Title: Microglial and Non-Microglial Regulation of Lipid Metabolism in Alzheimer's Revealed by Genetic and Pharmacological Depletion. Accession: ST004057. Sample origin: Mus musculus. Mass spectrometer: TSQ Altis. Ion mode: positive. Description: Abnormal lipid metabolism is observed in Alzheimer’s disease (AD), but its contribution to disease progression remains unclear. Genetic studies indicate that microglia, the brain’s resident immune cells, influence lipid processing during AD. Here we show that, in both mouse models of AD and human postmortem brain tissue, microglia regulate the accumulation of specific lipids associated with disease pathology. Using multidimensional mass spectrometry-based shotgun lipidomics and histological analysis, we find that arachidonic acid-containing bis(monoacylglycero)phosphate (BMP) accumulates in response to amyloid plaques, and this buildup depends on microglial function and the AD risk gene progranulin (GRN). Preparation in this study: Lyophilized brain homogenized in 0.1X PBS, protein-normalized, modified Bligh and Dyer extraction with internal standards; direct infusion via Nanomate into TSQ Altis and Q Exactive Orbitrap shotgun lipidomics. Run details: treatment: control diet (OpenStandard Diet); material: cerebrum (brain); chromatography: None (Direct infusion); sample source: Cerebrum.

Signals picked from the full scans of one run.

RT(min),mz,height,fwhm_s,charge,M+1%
6.36,990.6,2.5e5,25,-,-
6.36,937.8,2.4e5,23,-,-
6.36,975.6,2.4e5,29,-,-
6.36,714.9,2.2e5,11,-,-
6.37,747.9,4.3e5,21,-,-
6.37,617.0,2.9e5,9,-,-
6.37,923.7,2.5e5,78,-,-
6.37,974.0,2.3e5,20,-,-
6.37,988.2,2.2e5,42,-,-
6.37,939.2,2.0e5,14,-,-
6.39,673.5,3.9e5,10,-,-
6.39,919.6,3.0e5,35,1,87
6.39,986.3,2.3e5,17,-,-
6.40,675.4,1.1e6,3,1,29
6.40,958.9,4.1e5,5,-,-
6.40,887.3,2.8e5,10,-,-
6.40,999.4,2.6e5,31,-,-
6.40,643.2,2.5e5,5,-,-
6.40,728.7,2.4e5,11,-,-
6.40,993.2,2.0e5,7,-,-
6.41,897.7,7.5e5,8,-,-
6.41,651.5,6.0e5,11,-,-
6.41,650.6,5.1e5,3,-,-
6.43,892.3,4.8e5,4,-,-
6.43,610.4,4.3e5,3,-,-
6.43,827.9,4.2e5,5,-,-
6.43,617.5,3.7e5,28,-,-
6.43,896.2,2.8e5,26,-,-
6.43,906.8,2.7e5,27,-,-
6.43,941.6,2.5e5,6,-,-
6.43,901.5,2.5e5,17,-,-
6.43,917.4,2.5e5,35,-,-
6.43,891.0,2.3e5,4,-,-
6.44,611.5,7.3e5,11,-,-
6.44,852.2,5.9e5,4,-,-
6.44,686.6,3.9e5,30,-,-
6.44,729.7,3.0e5,26,-,-
6.44,864.1,2.3e5,6,-,-
6.44,950.2,2.0e5,10,-,-
6.44,952.8,2.0e5,79,-,-
6.45,885.8,7.7e5,6,-,-
6.45,858.4,2.8e5,10,-,-
6.45,869.9,2.7e5,10,-,-
6.45,854.0,2.3e5,10,-,-
6.45,678.4,2.2e5,27,-,-
6.45,926.7,2.0e5,5,-,-
6.47,899.4,4.4e5,16,-,-
6.47,946.5,2.9e5,14,1,76
6.47,998.4,2.3e5,18,-,-
6.47,882.0,2.1e5,10,-,-
6.47,897.1,2.1e5,6,-,-
6.47,875.3,2.0e5,12,-,-
6.48,669.4,1.2e6,5,-,-
6.48,674.6,5.9e5,20,-,-
6.48,668.4,4.2e5,5,-,-
6.48,748.4,4.0e5,15,-,-
6.48,873.8,2.9e5,20,-,-
6.48,879.7,2.5e5,34,1,87
6.48,908.6,2.2e5,25,-,-
6.48,883.1,2.2e5,6,-,-
6.48,996.8,2.2e5,29,-,-
6.48,955.3,2.1e5,19,-,-
6.48,637.9,2.0e5,10,-,-
6.49,724.2,7.2e5,10,-,-
6.49,981.8,4.3e5,10,-,-
6.49,665.0,2.7e5,8,-,-
6.49,665.4,2.5e5,18,-,-
6.49,918.9,2.4e5,18,-,-
6.49,879.4,2.3e5,14,-,-
6.49,906.0,2.3e5,20,-,-
6.51,719.4,4.9e5,7,-,-
6.51,826.4,4.1e5,10,-,-
6.51,667.5,2.3e5,17,-,-
6.51,910.3,2.2e5,38,-,-
6.52,905.6,4.0e5,11,-,-
6.52,703.7,3.7e5,8,-,-
6.52,904.7,3.1e5,38,-,-
6.52,986.8,2.9e5,8,1,84
6.52,907.5,2.1e5,32,-,-
6.53,676.6,4.2e5,16,-,-
6.53,711.7,2.0e5,7,-,-
6.53,991.1,2.0e5,14,-,-
6.55,620.3,3.6e5,6,-,-
6.55,621.0,3.2e5,9,-,-
6.55,921.8,2.3e5,26,-,-
6.55,639.1,2.2e5,55,-,-
6.55,917.3,2.1e5,6,-,-
6.55,902.2,2.1e5,17,-,-
6.55,981.4,2.0e5,25,-,-
6.56,723.3,7.2e5,12,-,-
6.56,895.5,3.5e5,15,-,-
6.56,978.3,3.1e5,9,1,81
6.56,856.2,2.2e5,7,-,-
6.57,872.9,2.8e5,11,-,-
6.57,866.4,2.7e5,17,-,-
6.57,705.9,2.5e5,18,-,-
6.57,933.4,2.4e5,30,-,-
6.57,944.2,2.1e5,10,-,-
6.57,971.1,2.1e5,6,-,-
6.59,638.9,4.6e5,6,1,38
